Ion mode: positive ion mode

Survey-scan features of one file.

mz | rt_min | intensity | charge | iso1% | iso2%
476.419 | 14.50 | 9.9e1 | - | - | -
451.405 | 14.50 | 5.7e1 | - | - | -
522.503 | 14.50 | 5.1e1 | - | - | -
424.384 | 14.51 | 8.5e1 | - | - | -
514.437 | 14.51 | 3.9e1 | - | - | -
565.527 | 14.51 | 3.6e1 | - | - | -
703.524 | 14.51 | 3.4e1 | - | - | -
658.499 | 14.52 | 8.0e1 | - | - | -
576.542 | 14.52 | 6.4e1 | - | - | -
518.465 | 14.52 | 6.3e1 | - | - | -
502.434 | 14.52 | 5.2e1 | - | - | -
604.568 | 14.52 | 4.8e1 | - | - | -
495.466 | 14.52 | 3.5e1 | - | - | -
546.490 | 14.53 | 4.6e1 | - | - | -
616.574 | 14.53 | 3.4e1 | - | - | -
482.423 | 14.54 | 1.3e2 | - | - | -
614.491 | 14.54 | 1.0e2 | 1 | 46 | -
536.516 | 14.54 | 6.2e1 | - | - | -
560.514 | 14.54 | 5.3e1 | 1 | 53 | -
470.461 | 14.54 | 4.1e1 | - | - | -
377.328 | 14.54 | 3.4e1 | - | - | -
614.483 | 14.54 | 1.2e2 | 1 | 39 | -
479.441 | 14.54 | 7.4e1 | - | - | -
366.320 | 14.54 | 5.9e1 | - | - | -
512.416 | 14.54 | 5.9e1 | - | - | -
493.453 | 14.54 | 5.1e1 | - | - | -
544.485 | 14.54 | 4.2e1 | - | - | -
540.549 | 14.54 | 3.7e1 | - | - | -
508.486 | 14.55 | 6.4e1 | - | - | -
453.420 | 14.55 | 6.2e1 | - | - | -
379.307 | 14.55 | 4.1e1 | - | - | -
539.524 | 14.55 | 3.6e1 | - | - | -
528.416 | 14.56 | 9.9e1 | - | - | -
141.987 | 14.56 | 8.8e1 | - | - | -
520.480 | 14.56 | 6.4e1 | - | - | -
380.326 | 14.56 | 4.1e1 | - | - | -
414.401 | 14.56 | 3.5e1 | - | - | -
490.438 | 14.57 | 9.7e1 | - | - | -
455.433 | 14.57 | 5.4e1 | - | - | -
566.555 | 14.58 | 6.1e1 | - | - | -
592.575 | 14.58 | 4.9e1 | - | - | -
469.447 | 14.58 | 4.3e1 | - | - | -
616.452 | 14.58 | 3.6e1 | - | - | -
535.507 | 14.58 | 3.6e1 | - | - | -
630.594 | 14.58 | 3.4e1 | - | - | -
396.347 | 14.59 | 5.8e1 | - | - | -
428.425 | 14.59 | 5.2e1 | - | - | -
487.375 | 14.59 | 4.9e1 | - | - | -
460.387 | 14.59 | 4.6e1 | - | - | -
427.404 | 14.59 | 3.5e1 | - | - | -
440.417 | 14.60 | 1.1e2 | - | - | -
243.891 | 14.60 | 6.0e1 | - | - | -
628.495 | 14.60 | 4.9e1 | - | - | -
512.513 | 14.60 | 4.4e1 | - | - | -
475.401 | 14.60 | 4.3e1 | - | - | -
145.962 | 14.60 | 4.2e1 | - | - | -
313.910 | 14.60 | 3.4e1 | - | - | -
398.376 | 14.60 | 3.4e1 | - | - | -
562.527 | 14.60 | 7.1e1 | - | - | -
550.522 | 14.60 | 6.6e1 | - | - | -
524.502 | 14.60 | 6.3e1 | - | - | -
436.393 | 14.60 | 6.2e1 | - | - | -
532.478 | 14.60 | 6.1e1 | - | - | -
548.511 | 14.60 | 5.9e1 | - | - | -
423.351 | 14.60 | 5.1e1 | - | - | -
521.479 | 14.60 | 4.4e1 | - | - | -
241.890 | 14.60 | 4.0e1 | - | - | -
141.962 | 14.60 | 3.9e1 | - | - | -
495.463 | 14.61 | 6.1e1 | - | - | -
493.461 | 14.61 | 5.6e1 | - | - | -
530.458 | 14.61 | 5.3e1 | - | - | -
443.338 | 14.61 | 4.4e1 | - | - | -
648.644 | 14.61 | 3.6e1 | - | - | -
658.500 | 14.62 | 8.7e1 | - | - | -
439.399 | 14.62 | 5.6e1 | - | - | -
437.390 | 14.62 | 3.9e1 | - | - | -
256.267 | 14.63 | 9.1e1 | - | - | -
608.596 | 14.63 | 4.5e1 | - | - | -
143.964 | 14.64 | 9.1e1 | - | - | -
550.519 | 14.64 | 7.1e1 | - | - | -
548.505 | 14.64 | 6.6e1 | - | - | -
428.418 | 14.64 | 5.1e1 | - | - | -
596.606 | 14.64 | 3.6e1 | - | - | -
476.425 | 14.65 | 1.1e2 | - | - | -
518.461 | 14.65 | 8.1e1 | - | - | -
556.454 | 14.65 | 6.4e1 | - | - | -
574.530 | 14.65 | 5.7e1 | - | - | -
485.385 | 14.65 | 4.7e1 | - | - | -
441.424 | 14.65 | 4.6e1 | - | - | -
549.514 | 14.65 | 4.3e1 | - | - | -
425.381 | 14.65 | 4.3e1 | - | - | -
598.503 | 14.65 | 3.6e1 | - | - | -
479.434 | 14.65 | 6.9e1 | - | - | -
454.362 | 14.65 | 5.4e1 | - | - | -
594.591 | 14.65 | 5.0e1 | - | - | -
634.616 | 14.65 | 4.4e1 | - | - | -
469.446 | 14.65 | 4.3e1 | - | - | -
186.979 | 14.66 | 7.9e1 | - | - | -
542.439 | 14.66 | 5.5e1 | - | - | -
606.587 | 14.67 | 6.3e1 | - | - | -
529.433 | 14.67 | 4.4e1 | - | - | -
443.339 | 14.67 | 4.2e1 | - | - | -
475.405 | 14.67 | 4.1e1 | - | - | -
437.379 | 14.67 | 3.9e1 | - | - | -
537.506 | 14.67 | 3.6e1 | - | - | -
566.558 | 14.68 | 7.6e1 | - | - | -
495.468 | 14.68 | 5.9e1 | - | - | -
637.296 | 14.68 | 5.5e1 | - | - | -
546.498 | 14.69 | 6.1e1 | - | - | -
474.400 | 14.69 | 5.4e1 | - | - | -
563.525 | 14.69 | 4.6e1 | - | - | -
526.537 | 14.69 | 4.2e1 | - | - | -
577.545 | 14.69 | 3.6e1 | - | - | -
790.570 | 14.69 | 3.5e1 | - | - | -
441.418 | 14.70 | 6.5e1 | - | - | -
366.322 | 14.70 | 5.8e1 | - | - | -
483.469 | 14.70 | 3.8e1 | - | - | -
616.455 | 14.70 | 3.4e1 | - | - | -
658.517 | 14.71 | 8.2e1 | - | - | -
534.493 | 14.71 | 7.4e1 | - | - | -
491.441 | 14.71 | 6.8e1 | - | - | -
580.574 | 14.71 | 6.1e1 | 1 | 53 | -
588.543 | 14.71 | 5.5e1 | - | - | -
620.597 | 14.71 | 5.2e1 | - | - | -
529.427 | 14.71 | 5.2e1 | - | - | -
531.459 | 14.71 | 4.9e1 | - | - | -
600.525 | 14.71 | 4.9e1 | - | - | -
498.503 | 14.71 | 4.3e1 | - | - | -
551.525 | 14.71 | 4.1e1 | - | - | -
380.331 | 14.71 | 4.0e1 | - | - | -
642.590 | 14.71 | 3.4e1 | - | - | -
438.397 | 14.71 | 1.3e2 | - | - | -
186.983 | 14.71 | 8.9e1 | - | - | -
540.441 | 14.71 | 6.2e1 | - | - | -
584.479 | 14.71 | 6.2e1 | - | - | -
604.575 | 14.71 | 6.0e1 | - | - | -
284.917 | 14.71 | 5.6e1 | - | - | -
523.491 | 14.71 | 4.9e1 | - | - | -
335.281 | 14.71 | 4.5e1 | - | - | -
517.458 | 14.71 | 4.4e1 | - | - | -
632.611 | 14.71 | 4.1e1 | - | - | -
142.992 | 14.71 | 3.8e1 | - | - | -
475.397 | 14.71 | 3.5e1 | - | - | -
533.484 | 14.72 | 4.3e1 | - | - | -
425.388 | 14.72 | 4.0e1 | - | - | -
145.959 | 14.72 | 3.9e1 | - | - | -
245.882 | 14.72 | 3.6e1 | - | - | -
512.411 | 14.73 | 6.6e1 | - | - | -
436.386 | 14.73 | 6.5e1 | - | - | -
507.466 | 14.73 | 6.4e1 | - | - | -
498.395 | 14.73 | 6.3e1 | - | - | -
537.514 | 14.73 | 4.7e1 | - | - | -
593.571 | 14.73 | 4.3e1 | - | - | -
658.502 | 14.74 | 8.8e1 | - | - | -
516.452 | 14.74 | 7.6e1 | - | - | -
455.432 | 14.74 | 6.2e1 | - | - | -
149.954 | 14.74 | 3.3e1 | - | - | -
456.454 | 14.75 | 6.8e1 | - | - | -
534.500 | 14.76 | 8.6e1 | - | - | -
615.489 | 14.76 | 4.7e1 | - | - | -
476.422 | 14.76 | 1.1e2 | - | - | -
448.389 | 14.76 | 6.2e1 | - | - | -
531.454 | 14.76 | 5.1e1 | - | - | -
421.351 | 14.76 | 4.8e1 | - | - | -
526.529 | 14.76 | 4.4e1 | - | - | -
548.513 | 14.77 | 8.2e1 | - | - | -
440.356 | 14.77 | 8.1e1 | - | - | -
488.419 | 14.77 | 7.3e1 | - | - | -
540.449 | 14.77 | 5.9e1 | - | - | -
517.451 | 14.77 | 4.7e1 | - | - | -
241.889 | 14.77 | 3.7e1 | - | - | -
614.495 | 14.78 | 1.1e2 | - | - | -
532.479 | 14.78 | 9.7e1 | - | - | -
594.577 | 14.78 | 5.7e1 | - | - | -
632.598 | 14.78 | 5.1e1 | - | - | -
498.494 | 14.78 | 5.0e1 | - | - | -
141.960 | 14.78 | 4.4e1 | - | - | -
475.402 | 14.78 | 4.3e1 | - | - | -
597.486 | 14.78 | 3.7e1 | - | - | -
552.543 | 14.79 | 8.0e1 | - | - | -
408.362 | 14.79 | 6.1e1 | - | - | -
648.636 | 14.79 | 4.7e1 | - | - | -
577.536 | 14.79 | 4.4e1 | - | - | -
570.459 | 14.80 | 1.2e2 | - | - | -
271.282 | 14.80 | 4.4e1 | - | - | -
435.369 | 14.80 | 3.8e1 | - | - | -
245.885 | 14.80 | 3.7e1 | - | - | -
658.505 | 14.81 | 9.1e1 | - | - | -
592.566 | 14.81 | 7.6e1 | - | - | -
412.380 | 14.81 | 4.8e1 | - | - | -
557.473 | 14.81 | 4.6e1 | - | - | -
433.357 | 14.81 | 3.3e1 | - | - | -
454.433 | 14.82 | 1.5e2 | 1 | 43 | -
550.526 | 14.82 | 9.4e1 | - | - | -
594.587 | 14.82 | 7.6e1 | - | - | -
284.914 | 14.82 | 7.3e1 | - | - | -
451.401 | 14.82 | 6.3e1 | - | - | -
503.439 | 14.82 | 5.1e1 | - | - | -
379.307 | 14.82 | 4.5e1 | - | - | -
465.415 | 14.82 | 8.3e1 | - | - | -
604.566 | 14.82 | 6.1e1 | - | - | -
437.377 | 14.82 | 4.4e1 | - | - | -
499.405 | 14.82 | 3.6e1 | - | - | -
491.437 | 14.83 | 6.6e1 | - | - | -
414.407 | 14.83 | 4.6e1 | - | - | -
443.337 | 14.83 | 4.2e1 | - | - | -
401.286 | 14.83 | 4.0e1 | - | - | -
674.649 | 14.83 | 3.6e1 | - | - | -
542.447 | 14.85 | 9.1e1 | - | - | -
529.429 | 14.85 | 5.3e1 | - | - | -
646.622 | 14.85 | 4.4e1 | - | - | -
616.457 | 14.85 | 3.9e1 | - | - | -
535.501 | 14.86 | 6.9e1 | - | - | -
602.554 | 14.86 | 6.4e1 | 1 | 54 | -
411.361 | 14.86 | 5.8e1 | - | - | -
514.434 | 14.86 | 5.5e1 | - | - | -
501.411 | 14.86 | 3.9e1 | - | - | -
575.523 | 14.86 | 3.7e1 | - | - | -
270.282 | 14.87 | 1.6e2 | - | - | -
440.418 | 14.87 | 1.3e2 | 1 | 34 | -
470.462 | 14.87 | 8.3e1 | - | - | -
498.394 | 14.87 | 7.6e1 | - | - | -
497.476 | 14.87 | 5.8e1 | - | - | -
616.571 | 14.87 | 5.5e1 | - | - | -
525.514 | 14.87 | 5.4e1 | - | - | -
335.285 | 14.87 | 4.6e1 | - | - | -
582.591 | 14.87 | 4.4e1 | - | - | -
595.584 | 14.87 | 4.3e1 | - | - | -
149.956 | 14.87 | 4.0e1 | - | - | -
165.993 | 14.87 | 3.5e1 | - | - | -
444.448 | 14.87 | 3.3e1 | - | - | -
283.285 | 14.87 | 1.3e2 | - | - | -
608.601 | 14.87 | 7.2e1 | - | - | -
533.476 | 14.87 | 6.1e1 | - | - | -
449.380 | 14.87 | 4.5e1 | - | - | -
534.501 | 14.88 | 1.4e2 | - | - | -
423.351 | 14.88 | 6.1e1 | - | - | -
660.632 | 14.88 | 5.8e1 | - | - | -
561.514 | 14.88 | 5.2e1 | - | - | -
591.550 | 14.88 | 5.0e1 | - | - | -
545.480 | 14.88 | 4.9e1 | - | - | -
528.425 | 14.89 | 1.3e2 | - | - | -
519.476 | 14.89 | 6.8e1 | - | - | -
527.427 | 14.89 | 5.2e1 | - | - | -
577.546 | 14.89 | 4.8e1 | - | - | -
589.546 | 14.89 | 4.7e1 | - | - | -
664.664 | 14.89 | 3.9e1 | - | - | -
541.441 | 14.89 | 3.4e1 | - | - | -
552.540 | 14.90 | 9.7e1 | - | - | -
514.443 | 14.90 | 7.1e1 | - | - | -
615.505 | 14.90 | 6.9e1 | - | - | -
511.498 | 14.90 | 5.5e1 | - | - | -
607.578 | 14.90 | 4.4e1 | - | - | -
515.434 | 14.90 | 4.3e1 | - | - | -
461.385 | 14.90 | 3.9e1 | - | - | -
652.670 | 14.90 | 3.6e1 | - | - | -
427.400 | 14.90 | 3.3e1 | - | - | -
566.556 | 14.91 | 1.1e2 | - | - | -
412.387 | 14.91 | 4.6e1 | - | - | -
513.412 | 14.91 | 4.4e1 | - | - | -
449.392 | 14.91 | 3.9e1 | - | - | -
420.353 | 14.91 | 3.6e1 | - | - | -
564.539 | 14.92 | 1.1e2 | - | - | -
531.457 | 14.92 | 6.4e1 | - | - | -
610.626 | 14.92 | 4.3e1 | - | - | -
619.593 | 14.92 | 4.0e1 | - | - | -
523.490 | 14.93 | 7.4e1 | - | - | -
441.426 | 14.93 | 4.9e1 | - | - | -
525.506 | 14.93 | 4.6e1 | - | - | -
165.989 | 14.93 | 3.5e1 | - | - | -
661.618 | 14.93 | 3.5e1 | - | - | -
313.911 | 14.93 | 3.5e1 | - | - | -
400.389 | 14.93 | 3.3e1 | - | - | -
484.381 | 14.93 | 1.1e2 | - | - | -
440.425 | 14.93 | 1.0e2 | - | - | -
580.567 | 14.93 | 9.5e1 | - | - | -
284.917 | 14.93 | 7.5e1 | - | - | -
563.520 | 14.93 | 5.8e1 | - | - | -
635.622 | 14.93 | 3.6e1 | - | - | -
686.507 | 14.93 | 3.5e1 | - | - | -
606.589 | 14.94 | 8.6e1 | - | - | -
537.507 | 14.94 | 7.3e1 | - | - | -
396.337 | 14.94 | 6.7e1 | - | - | -
463.406 | 14.94 | 5.7e1 | - | - | -
545.472 | 14.94 | 5.3e1 | - | - | -
559.498 | 14.94 | 5.1e1 | - | - | -
575.524 | 14.94 | 4.8e1 | - | - | -
475.397 | 14.94 | 4.6e1 | - | - | -
174.963 | 14.94 | 3.8e1 | - | - | -
592.568 | 14.95 | 9.3e1 | - | - | -
455.430 | 14.95 | 8.2e1 | - | - | -
463.398 | 14.95 | 6.2e1 | - | - | -
646.612 | 14.95 | 5.5e1 | - | - | -
659.509 | 14.95 | 5.0e1 | - | - | -
499.399 | 14.95 | 4.4e1 | - | - | -
461.389 | 14.95 | 4.1e1 | - | - | -
672.510 | 14.95 | 3.9e1 | - | - | -
674.657 | 14.95 | 3.9e1 | - | - | -
517.451 | 14.96 | 6.3e1 | - | - | -
474.403 | 14.96 | 6.1e1 | - | - | -
434.370 | 14.96 | 4.9e1 | - | - | -
473.366 | 14.97 | 5.0e1 | - | - | -
485.484 | 14.97 | 3.7e1 | - | - | -
424.376 | 14.98 | 1.1e2 | - | - | -
462.407 | 14.98 | 8.9e1 | - | - | -
465.412 | 14.98 | 8.4e1 | - | - | -
391.293 | 14.98 | 4.6e1 | - | - | -
686.521 | 14.98 | 4.5e1 | - | - | -
546.495 | 14.98 | 1.1e2 | - | - | -
560.509 | 14.98 | 1.0e2 | - | - | -
608.607 | 14.98 | 8.4e1 | - | - | -
141.963 | 14.98 | 6.2e1 | - | - | -
422.372 | 14.99 | 6.5e1 | - | - | -
500.416 | 14.99 | 6.1e1 | - | - | -
644.602 | 14.99 | 5.7e1 | 1 | 46 | -
648.639 | 14.99 | 5.0e1 | - | - | -
396.344 | 15.00 | 8.1e1 | - | - | -
525.515 | 15.00 | 5.3e1 | - | - | -
567.555 | 15.00 | 4.8e1 | - | - | -
589.541 | 15.00 | 4.4e1 | - | - | -
676.666 | 15.00 | 3.4e1 | - | - | -
528.421 | 15.01 | 1.5e2 | - | - | -
479.438 | 15.01 | 9.9e1 | - | - | -
607.591 | 15.01 | 4.8e1 | - | - | -
649.623 | 15.01 | 4.6e1 | - | - | -
716.537 | 15.01 | 3.7e1 | - | - | -
613.523 | 15.01 | 3.7e1 | - | - | -
174.966 | 15.01 | 3.5e1 | - | - | -
477.422 | 15.02 | 7.2e1 | - | - | -
515.442 | 15.02 | 4.7e1 | - | - | -
670.613 | 15.02 | 4.4e1 | - | - | -
158.971 | 15.02 | 4.3e1 | - | - | -
633.605 | 15.02 | 4.3e1 | - | - | -
617.571 | 15.02 | 3.7e1 | - | - | -
141.988 | 15.03 | 1.1e2 | - | - | -
630.578 | 15.03 | 9.3e1 | - | - | -
448.387 | 15.03 | 7.5e1 | - | - | -
335.279 | 15.03 | 6.3e1 | - | - | -
449.382 | 15.03 | 6.0e1 | - | - | -
547.506 | 15.03 | 5.8e1 | - | - | -
486.401 | 15.03 | 4.7e1 | - | - | -
394.342 | 15.03 | 4.7e1 | - | - | -
414.405 | 15.03 | 4.5e1 | - | - | -
627.557 | 15.03 | 4.3e1 | - | - | -
453.787 | 15.03 | 4.3e1 | - | - | -
657.584 | 15.03 | 4.1e1 | - | - | -
140.999 | 15.04 | 1.3e2 | - | - | -
455.436 | 15.04 | 8.9e1 | - | - | -
529.432 | 15.04 | 8.4e1 | - | - | -
487.390 | 15.04 | 6.5e1 | - | - | -
435.369 | 15.04 | 5.9e1 | - | - | -
421.352 | 15.04 | 5.8e1 | - | - | -
434.363 | 15.04 | 5.0e1 | - | - | -
621.608 | 15.04 | 4.8e1 | - | - | -
407.339 | 15.04 | 3.8e1 | - | - | -
651.653 | 15.04 | 3.3e1 | - | - | -
424.373 | 15.04 | 1.1e2 | - | - | -
636.626 | 15.04 | 7.3e1 | - | - | -
630.592 | 15.04 | 6.9e1 | - | - | -
489.414 | 15.04 | 5.9e1 | - | - | -
442.433 | 15.05 | 1.0e2 | - | - | -
571.469 | 15.05 | 7.6e1 | - | - | -
408.360 | 15.05 | 6.5e1 | - | - | -
677.182 | 15.05 | 4.1e1 | - | - | -
458.371 | 15.05 | 3.9e1 | - | - | -
619.436 | 15.05 | 3.7e1 | - | - | -
688.660 | 15.05 | 3.5e1 | - | - | -
484.483 | 15.06 | 1.2e2 | - | - | -
491.435 | 15.06 | 9.5e1 | - | - | -
540.538 | 15.06 | 9.0e1 | - | - | -
567.563 | 15.06 | 7.2e1 | - | - | -
443.330 | 15.06 | 4.7e1 | - | - | -
624.251 | 15.06 | 3.8e1 | - | - | -
569.572 | 15.06 | 3.5e1 | - | - | -
519.468 | 15.07 | 9.9e1 | - | - | -
608.599 | 15.07 | 9.2e1 | - | - | -
593.574 | 15.07 | 7.2e1 | - | - | -
648.625 | 15.07 | 6.8e1 | - | - | -
428.418 | 15.07 | 6.1e1 | - | - | -
460.387 | 15.07 | 5.7e1 | - | - | -
621.600 | 15.08 | 6.3e1 | - | - | -
500.418 | 15.08 | 6.2e1 | - | - | -
631.583 | 15.08 | 5.3e1 | - | - | -
633.611 | 15.08 | 4.4e1 | - | - | -
591.555 | 15.09 | 6.4e1 | - | - | -
435.364 | 15.09 | 5.4e1 | - | - | -
790.581 | 15.09 | 4.5e1 | - | - | -
441.346 | 15.09 | 4.0e1 | - | - | -
485.385 | 15.09 | 5.9e1 | - | - | -
515.424 | 15.09 | 5.2e1 | - | - | -
570.470 | 15.10 | 1.5e2 | 1 | 54 | -
561.506 | 15.10 | 8.1e1 | - | - | -
531.458 | 15.10 | 7.7e1 | - | - | -
624.640 | 15.10 | 5.9e1 | - | - | -
461.383 | 15.10 | 5.1e1 | - | - | -
427.407 | 15.10 | 4.4e1 | - | - | -
174.966 | 15.10 | 4.4e1 | - | - | -
804.595 | 15.10 | 4.3e1 | - | - | -
643.246 | 15.10 | 4.2e1 | - | - | -
443.341 | 15.10 | 4.1e1 | - | - | -
